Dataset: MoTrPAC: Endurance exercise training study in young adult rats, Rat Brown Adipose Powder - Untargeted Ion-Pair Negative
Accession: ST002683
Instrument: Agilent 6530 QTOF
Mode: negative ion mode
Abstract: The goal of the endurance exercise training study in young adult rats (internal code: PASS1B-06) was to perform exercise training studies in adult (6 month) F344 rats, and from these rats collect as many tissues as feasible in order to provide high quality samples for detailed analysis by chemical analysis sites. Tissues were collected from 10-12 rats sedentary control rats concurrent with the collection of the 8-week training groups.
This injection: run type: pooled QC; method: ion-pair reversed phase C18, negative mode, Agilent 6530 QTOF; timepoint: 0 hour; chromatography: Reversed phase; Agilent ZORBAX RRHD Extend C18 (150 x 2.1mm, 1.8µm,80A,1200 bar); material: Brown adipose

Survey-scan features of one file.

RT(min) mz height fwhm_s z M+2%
16.08 355.158 2.3e3 5 - -
16.08 924.866 1.9e3 6 1 -
16.10 439.140 5.1e3 7 1 -
16.10 434.169 2.5e3 8 - -
16.10 608.393 2.3e3 7 - -
16.12 611.367 5.1e3 6 1 -
16.17 416.242 6.3e3 5 1 -
16.17 732.453 3.2e3 7 - -
16.17 854.628 1.9e3 6 1 -
16.17 1108.849 1.7e3 6 1 -
16.18 413.267 6.0e3 6 1 -
16.18 611.544 4.9e3 10 - -
16.18 886.612 4.9e3 7 1 22
16.18 889.590 3.9e3 8 1 -
16.18 939.741 3.9e3 5 1 -
16.18 717.505 3.9e3 5 1 -
16.18 527.258 3.5e3 8 - -
16.18 949.880 2.4e3 10 1 39
16.18 317.225 2.3e3 6 - -
16.18 613.526 2.2e3 5 1 -
16.18 834.475 1.9e3 6 - -
16.20 752.468 7.2e3 6 1 -
16.20 971.728 7.0e3 6 1 28
16.20 749.492 6.7e3 6 1 -
16.20 533.208 5.2e3 7 1 -
16.20 381.174 4.1e3 7 1 27
16.20 536.181 3.4e3 7 1 -
16.20 755.442 3.2e3 8 1 -
16.20 618.185 2.8e3 7 - -
16.20 424.190 2.4e3 9 - -
16.20 646.426 2.2e3 4 1 -
16.20 754.671 2.2e3 6 1 -
16.20 974.703 1.8e3 5 - -
16.22 530.232 5.5e3 7 1 -
16.22 837.445 2.7e3 5 1 -
16.22 983.815 2.6e3 8 1 -
16.22 682.421 1.9e3 9 1 78
16.22 532.436 1.9e3 7 1 -
16.23 1038.018 3.7e3 47 1 -
16.23 612.546 2.8e3 9 - -
